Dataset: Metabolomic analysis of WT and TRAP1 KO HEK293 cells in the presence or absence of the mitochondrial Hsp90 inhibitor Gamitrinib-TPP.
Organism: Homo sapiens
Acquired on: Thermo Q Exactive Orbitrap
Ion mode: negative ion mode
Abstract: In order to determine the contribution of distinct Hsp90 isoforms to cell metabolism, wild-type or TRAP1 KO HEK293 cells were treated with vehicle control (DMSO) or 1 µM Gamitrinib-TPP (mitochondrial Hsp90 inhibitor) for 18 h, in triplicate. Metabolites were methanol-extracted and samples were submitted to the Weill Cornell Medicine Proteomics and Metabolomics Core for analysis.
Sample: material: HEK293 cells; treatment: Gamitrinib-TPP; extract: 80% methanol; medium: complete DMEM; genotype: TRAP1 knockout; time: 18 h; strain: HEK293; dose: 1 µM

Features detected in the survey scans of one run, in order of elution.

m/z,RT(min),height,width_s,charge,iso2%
154.012,11.88,1.6e5,11,-,-
266.005,11.88,1.2e5,23,-,-
345.029,11.88,9.7e4,7,-,-
309.032,11.88,7.1e4,9,-,-
119.025,11.88,5.7e4,50,-,-
326.109,11.88,5.3e4,20,-,-
164.036,11.88,3.9e4,43,-,-
329.030,11.88,3.4e4,6,-,-
461.096,11.88,3.1e4,6,-,-
214.033,11.90,2.7e5,14,-,-
78.959,11.90,1.6e5,17,-,-
188.046,11.90,1.1e5,14,-,-
189.989,11.90,1.1e5,11,-,-
71.014,11.90,9.6e4,20,-,-
450.173,11.90,6.3e4,15,-,-
175.047,11.90,5.7e4,16,-,-
331.014,11.90,5.1e4,7,-,-
186.041,11.90,3.5e4,18,-,-
438.049,11.90,3.4e4,7,-,-
385.975,11.90,3.4e4,19,-,-
305.996,11.93,3.7e5,15,-,-
194.906,11.93,2.6e5,30,-,-
188.963,11.93,2.3e5,15,-,-
266.940,11.93,1.8e5,16,-,-
270.102,11.93,1.4e5,61,-,-
173.045,11.93,1.3e5,27,-,-
383.973,11.93,1.3e5,17,-,-
211.971,11.93,6.1e4,12,-,-
253.050,11.93,5.4e4,14,-,-
191.986,11.93,5.2e4,5,-,-
113.061,11.93,5.1e4,19,-,-
187.072,11.93,4.3e4,16,-,-
158.989,11.93,3.9e4,56,-,-
219.087,11.93,3.9e4,25,-,-
343.076,11.93,3.7e4,6,-,-
390.071,11.93,3.7e4,7,-,-
118.030,11.93,2.7e4,15,-,-
168.067,11.93,2.7e4,7,-,-
283.105,11.93,2.7e4,11,-,-
307.992,11.93,2.5e4,6,-,-
236.015,11.95,2.7e5,12,-,-
182.989,11.95,1.3e5,493,-,-
131.991,11.95,1.2e5,14,-,-
251.989,11.95,9.0e4,11,-,-
312.094,11.95,8.3e4,9,-,-
132.041,11.95,5.6e4,11,-,-
132.021,11.95,4.7e4,16,-,-
203.023,11.95,4.0e4,35,-,-
400.022,11.95,2.9e4,6,-,-
318.018,11.97,9.4e4,13,-,-
144.111,11.97,7.2e4,68,-,-
362.022,11.97,7.0e4,13,-,-
237.125,11.97,6.9e4,35,-,-
133.014,11.97,6.6e4,19,-,-
187.990,11.97,4.8e4,11,-,-
218.941,11.97,3.7e4,9,-,-
95.980,11.97,3.2e4,28,-,-
139.040,11.97,2.8e4,11,-,-
144.067,11.99,3.6e5,15,1,-
291.049,11.99,1.9e5,11,-,-
124.004,11.99,1.0e5,48,-,-
131.071,11.99,8.9e4,87,-,-
141.013,11.99,4.8e4,10,-,-
165.041,11.99,3.8e4,28,-,-
119.039,11.99,3.0e4,11,-,-
367.105,12.01,3.0e5,15,1,-
142.020,12.01,2.9e5,101,-,-
243.062,12.01,2.5e5,13,-,-
242.052,12.01,2.1e5,15,-,-
144.030,12.01,1.4e5,98,-,-
192.988,12.01,1.3e5,13,-,-
189.054,12.01,8.8e4,11,-,-
135.030,12.01,8.0e4,13,-,-
307.151,12.01,5.7e4,18,-,-
173.082,12.01,5.4e4,65,-,-
439.999,12.01,4.5e4,11,-,-
270.060,12.01,4.1e4,8,-,-
248.973,12.01,3.7e4,19,-,-
215.056,12.01,3.7e4,18,-,-
155.008,12.01,3.6e4,34,-,-
97.030,12.01,3.4e4,23,-,-
236.078,12.01,2.8e4,9,-,-
217.003,12.03,2.9e5,100,-,-
162.041,12.03,2.1e5,14,-,-
247.094,12.03,1.1e5,14,-,-
125.025,12.03,9.6e4,28,-,-
277.033,12.03,9.0e4,14,-,-
360.011,12.03,8.8e4,18,-,-
116.929,12.03,8.6e4,27,-,-
366.109,12.03,8.2e4,14,-,-
150.002,12.03,7.5e4,436,-,-
221.012,12.03,6.2e4,14,-,-
140.072,12.03,5.6e4,40,-,-
213.017,12.03,4.7e4,16,-,-
141.023,12.03,4.5e4,34,-,-
174.992,12.03,4.4e4,38,-,-
140.994,12.03,3.7e4,50,-,-
361.007,12.05,3.0e5,20,-,-
201.026,12.05,2.9e5,99,-,-
217.083,12.05,1.7e5,13,-,-
261.059,12.05,1.2e5,14,-,-
490.112,12.05,1.2e5,11,-,-
282.034,12.05,1.2e5,17,-,-
181.009,12.05,1.0e5,27,-,-
406.903,12.05,8.4e4,18,-,-
298.115,12.05,8.3e4,14,-,-
210.038,12.05,7.8e4,13,-,-
292.041,12.05,7.2e4,11,-,-
324.083,12.05,6.8e4,16,-,-
321.080,12.05,6.6e4,15,-,-
365.032,12.05,6.1e4,15,-,-
269.089,12.05,5.7e4,10,-,-
463.094,12.05,5.5e4,14,-,-
325.125,12.05,4.7e4,15,-,-
274.992,12.05,4.6e4,18,-,-
290.088,12.05,4.5e4,10,-,-
194.046,12.05,4.0e4,10,-,-
166.054,12.05,4.0e4,29,-,-
350.040,12.05,3.9e4,15,-,-
438.984,12.05,3.8e4,17,-,-
258.982,12.05,3.4e4,10,-,-
221.067,12.05,3.4e4,16,-,-
239.065,12.07,1.8e5,17,-,-
179.048,12.07,1.3e5,17,-,-
191.056,12.07,1.0e5,53,-,-
293.010,12.07,7.8e4,8,-,-
284.099,12.07,6.1e4,12,-,-
239.176,12.07,5.9e4,15,-,-
198.976,12.07,5.3e4,13,-,-
332.034,12.07,5.0e4,23,-,-
187.098,12.07,4.9e4,65,-,-
145.014,12.07,4.9e4,10,-,-
204.051,12.07,4.5e4,8,-,-
133.992,12.07,3.8e4,11,-,-
167.046,12.07,3.4e4,24,-,-
152.047,12.07,3.3e4,44,-,-
155.035,12.07,3.1e4,34,-,-
140.047,12.07,2.9e4,22,-,-
168.944,12.07,2.6e4,8,-,-
286.912,12.09,3.7e5,13,-,-
145.062,12.09,3.6e5,22,-,-
209.934,12.09,3.3e5,14,1,35
359.120,12.09,1.8e5,13,-,-
288.909,12.09,1.5e5,13,-,-
118.970,12.09,1.0e5,20,-,-
212.929,12.09,8.2e4,10,-,-
179.046,12.09,5.8e4,23,-,-
174.962,12.09,5.3e4,14,-,-
330.081,12.09,4.6e4,10,-,-
233.924,12.09,4.5e4,14,-,-
238.982,12.09,4.3e4,18,-,-
364.889,12.09,4.0e4,10,-,-
299.006,12.09,3.8e4,13,-,-
336.964,12.09,3.6e4,12,-,-
320.997,12.09,3.3e4,10,-,-
180.030,12.09,3.1e4,23,-,-
178.994,12.09,2.8e4,8,-,-
116.973,12.12,4.0e5,22,-,-
223.020,12.12,3.9e5,19,-,-
154.062,12.12,2.8e5,18,-,-
235.954,12.12,1.7e5,14,-,-
300.049,12.12,1.3e5,18,-,-
305.023,12.12,1.2e5,18,-,-
178.973,12.12,1.1e5,23,-,-
263.012,12.12,8.5e4,17,-,-
343.062,12.12,4.6e4,13,-,-
142.015,12.12,4.3e4,38,-,-
214.950,12.12,4.1e4,11,-,-
216.013,12.12,3.9e4,5,-,-
410.062,12.12,3.7e4,14,-,-
268.901,12.12,3.5e4,5,-,-
155.021,12.12,3.4e4,14,-,-
119.031,12.12,2.7e4,43,-,-
432.043,12.12,2.5e4,8,-,-
232.925,12.14,2.5e5,13,-,-
154.947,12.14,2.1e5,17,-,-
174.955,12.14,1.8e5,20,-,-
175.025,12.14,1.3e5,12,-,-
122.025,12.14,1.1e5,33,-,-
204.971,12.14,7.3e4,15,-,-
162.023,12.14,5.8e4,17,-,-
310.902,12.14,5.3e4,13,-,-
287.912,12.14,5.2e4,13,-,-
345.016,12.14,5.1e4,15,-,-
292.946,12.14,4.4e4,14,-,-
387.026,12.14,4.0e4,14,-,-
282.958,12.14,3.8e4,9,-,-
144.981,12.14,3.3e4,23,-,-
173.958,12.16,2.7e5,20,-,-
246.981,12.16,1.3e5,18,-,-
233.078,12.16,1.0e5,13,-,-
258.038,12.16,8.2e4,13,-,-
265.083,12.16,6.1e4,14,-,-
233.979,12.16,6.0e4,20,-,-
274.105,12.16,4.9e4,27,-,-
328.984,12.16,4.2e4,14,-,-
260.976,12.16,3.8e4,17,-,-
266.088,12.16,3.1e4,13,-,-
328.925,12.16,3.0e4,15,-,-
329.062,12.16,2.6e4,23,-,-
99.028,12.16,2.5e4,16,-,-
254.961,12.18,8.8e4,23,-,-
256.992,12.18,5.0e4,36,-,-
335.013,12.18,4.6e4,7,-,-
234.976,12.18,4.2e4,17,-,-
262.955,12.18,3.9e4,17,-,-
356.995,12.18,3.3e4,7,-,-
340.924,12.18,3.0e4,5,-,-
253.010,12.20,1.1e5,12,-,-
336.899,12.20,6.8e4,14,-,-
142.996,12.20,4.6e4,23,-,-
275.125,12.20,4.3e4,12,-,-
142.026,12.20,4.3e4,14,-,-
276.932,12.20,3.4e4,12,-,-
136.007,12.20,3.0e4,8,-,-
138.988,12.20,2.8e4,15,-,-
258.921,12.20,2.8e4,13,-,-
99.006,12.22,4.2e5,36,-,-
360.029,12.22,1.0e5,9,-,-
425.984,12.22,9.0e4,13,-,-
348.006,12.22,6.5e4,11,-,-
134.036,12.22,5.9e4,109,-,-
415.035,12.22,5.0e4,6,-,-
376.003,12.22,3.9e4,6,-,-
196.073,12.22,3.6e4,14,-,-
442.032,12.22,3.5e4,5,-,-
151.026,12.22,2.4e4,18,-,-
173.980,12.25,2.5e5,19,-,-
174.100,12.25,2.1e5,14,-,-
101.061,12.25,1.2e5,397,-,-
231.999,12.25,1.1e5,10,-,-
294.000,12.25,9.9e4,10,-,-
253.982,12.25,7.6e4,8,-,-
190.015,12.25,3.8e4,49,-,-
256.044,12.27,3.8e5,10,-,-
278.026,12.27,3.6e5,10,1,-
371.071,12.27,3.2e5,8,1,-
196.023,12.27,2.1e5,10,-,-
393.053,12.27,7.4e4,8,-,-
237.055,12.27,4.8e4,15,-,-
121.039,12.27,4.7e4,14,-,-
440.073,12.27,4.4e4,8,-,-
163.040,12.27,4.1e4,28,-,-
139.051,12.27,4.0e4,33,-,-
418.090,12.29,8.4e4,8,-,-
325.045,12.29,4.7e4,9,-,-
157.014,12.29,3.7e4,17,-,-
275.989,12.29,2.5e4,7,-,-
243.042,12.31,2.3e5,22,-,-
253.050,12.31,1.6e5,17,-,-
140.012,12.31,1.0e5,24,-,-
315.982,12.31,6.3e4,11,-,-
429.040,12.31,5.8e4,7,-,-
476.060,12.31,5.4e4,11,-,-
451.023,12.31,5.0e4,6,-,-
309.988,12.31,3.9e4,5,-,-
185.057,12.31,3.9e4,26,-,-
70.030,12.31,3.7e4,6,-,-
185.118,12.31,3.2e4,14,-,-
134.025,12.31,2.8e4,19,-,-
161.036,12.31,2.8e4,33,-,-
131.035,12.33,3.8e5,40,-,-
349.089,12.33,3.4e5,11,-,-
407.059,12.33,2.4e5,9,-,-
207.044,12.33,1.4e5,15,-,-
454.078,12.33,1.1e5,17,-,-
124.004,12.33,9.9e4,27,-,-
199.170,12.33,8.9e4,485,-,-
640.082,12.33,5.1e4,7,-,-
171.041,12.33,4.6e4,47,-,-
284.268,12.33,4.1e4,40,-,-
183.103,12.33,4.0e4,21,-,-
169.051,12.33,3.3e4,20,-,-
273.966,12.33,3.2e4,6,-,-
165.067,12.33,2.9e4,15,-,-
185.155,12.33,2.8e4,23,-,-
173.057,12.33,2.6e4,10,-,-
174.051,12.35,3.2e5,15,-,-
174.102,12.35,2.6e5,12,-,-
385.077,12.35,2.2e5,10,1,-
346.055,12.35,1.8e5,11,-,-
174.024,12.35,1.1e5,13,-,-
260.024,12.35,4.2e4,20,-,-
312.823,12.35,3.4e4,6,-,-
219.175,12.35,3.2e4,30,-,-
118.030,12.35,3.1e4,6,-,-
244.986,12.35,3.1e4,13,-,-
618.100,12.37,1.0e5,7,-,-
382.042,12.37,5.3e4,7,-,-
210.110,12.37,4.7e4,12,-,-
174.073,12.37,4.3e4,16,-,-
393.074,12.37,3.9e4,12,-,-
153.947,12.37,2.7e4,12,-,-
154.015,12.39,9.0e4,45,-,-
350.092,12.39,3.9e4,10,-,-
313.045,12.39,3.3e4,12,-,-
432.096,12.41,4.0e5,12,1,-
654.088,12.41,3.2e5,12,-,-
676.073,12.41,1.4e5,15,-,-
679.174,12.41,5.7e4,10,-,-
111.031,12.41,3.9e4,22,-,-
327.999,12.41,3.7e4,15,-,-
139.040,12.41,3.6e4,34,-,-
211.026,12.43,3.1e5,13,-,-
289.995,12.43,2.2e5,11,-,-
865.137,12.43,1.5e5,10,-,-
843.154,12.43,1.5e5,10,1,-
465.028,12.43,1.1e5,16,-,-
130.015,12.43,5.7e4,24,-,-
665.119,12.43,5.5e4,13,-,-
134.028,12.43,5.3e4,15,-,-
193.016,12.43,4.6e4,6,-,-
448.113,12.43,4.2e4,16,-,-
501.031,12.43,4.2e4,9,-,-
120.032,12.43,3.7e4,35,-,-
122.033,12.43,3.2e4,46,-,-
876.167,12.43,3.0e4,7,-,-
166.051,12.43,2.7e4,9,-,-
198.918,12.43,2.6e4,5,-,-
120.981,12.45,4.0e5,13,-,-
247.984,12.45,1.1e5,18,-,-
323.029,12.45,8.5e4,17,-,-
887.118,12.45,7.6e4,11,-,-
499.042,12.45,7.0e4,13,-,-
517.112,12.45,5.5e4,15,-,-
142.026,12.45,4.7e4,36,-,-
222.059,12.45,4.1e4,16,-,-
186.041,12.45,4.0e4,11,-,-
643.137,12.45,3.9e4,7,-,-
909.099,12.45,3.5e4,9,-,-
291.084,12.45,2.9e4,5,-,-
463.096,12.45,2.8e4,7,-,-
150.019,12.45,2.6e4,14,-,-
692.047,12.45,2.6e4,9,-,-
273.038,12.47,3.1e5,16,-,-
145.062,12.47,3.0e5,11,-,-
124.040,12.47,1.9e5,105,-,-
179.014,12.47,1.3e5,62,-,-
267.987,12.47,1.1e5,6,-,-
124.007,12.47,1.1e5,11,-,-
481.031,12.47,5.9e4,13,-,-
311.977,12.47,5.5e4,12,-,-
655.091,12.47,5.5e4,11,-,-
189.040,12.47,5.3e4,49,-,-
403.054,12.47,4.6e4,11,-,-
165.031,12.47,3.3e4,40,-,-
214.981,12.47,2.8e4,19,-,-
637.064,12.49,8.5e4,12,-,-
335.157,12.49,8.2e4,15,-,-
337.001,12.49,5.2e4,15,-,-
168.030,12.49,3.4e4,31,-,-
326.961,12.49,3.2e4,11,-,-
119.039,12.49,2.8e4,15,-,-
187.025,12.49,2.5e4,12,-,-
156.042,12.49,2.5e4,9,-,-
307.997,12.49,2.4e4,12,-,-
391.058,12.51,1.1e5,11,-,-
365.983,12.51,8.8e4,11,-,-
383.994,12.51,7.9e4,11,-,-
248.984,12.51,5.4e4,29,-,-
487.010,12.51,4.8e4,12,-,-
198.958,12.51,4.8e4,10,-,-
459.021,12.51,4.7e4,12,-,-
351.016,12.51,4.7e4,10,-,-
244.985,12.51,3.2e4,6,-,-
314.014,12.53,1.9e5,21,-,-
380.027,12.53,1.7e5,10,-,-
86.025,12.53,1.6e5,405,-,-
110.036,12.53,9.3e4,463,-,-
817.124,12.53,9.1e4,9,-,-
504.000,12.53,8.9e4,11,-,-
303.536,12.53,7.6e4,13,-,-
116.026,12.53,7.1e4,24,-,-
136.040,12.53,6.3e4,85,-,-
659.045,12.53,5.1e4,10,-,-
396.017,12.53,4.2e4,7,-,-
216.013,12.53,4.0e4,35,-,-
638.133,12.53,3.2e4,5,-,-
175.061,12.53,3.0e4,9,-,-
167.046,12.53,2.9e4,33,-,-
269.995,12.53,2.8e4,7,-,-
84.009,12.53,2.7e4,18,-,-
115.007,12.53,2.7e4,7,-,-
309.988,12.53,2.5e4,6,-,-
228.958,12.55,3.3e5,7,-,-
208.935,12.55,2.0e5,10,-,-
260.089,12.55,1.5e5,10,-,-
233.078,12.55,1.3e5,9,-,-
839.111,12.55,1.3e5,9,1,-
194.013,12.55,1.1e5,12,-,-
307.151,12.55,1.0e5,15,-,-
606.118,12.55,9.3e4,10,-,-
261.109,12.55,8.7e4,11,-,-
239.035,12.55,8.3e4,11,-,-
861.093,12.55,7.5e4,6,-,-
308.073,12.55,6.7e4,10,-,-
159.030,12.55,6.7e4,19,-,-
294.083,12.55,5.5e4,9,-,-
326.943,12.55,5.0e4,5,-,-
204.051,12.55,4.9e4,9,-,-
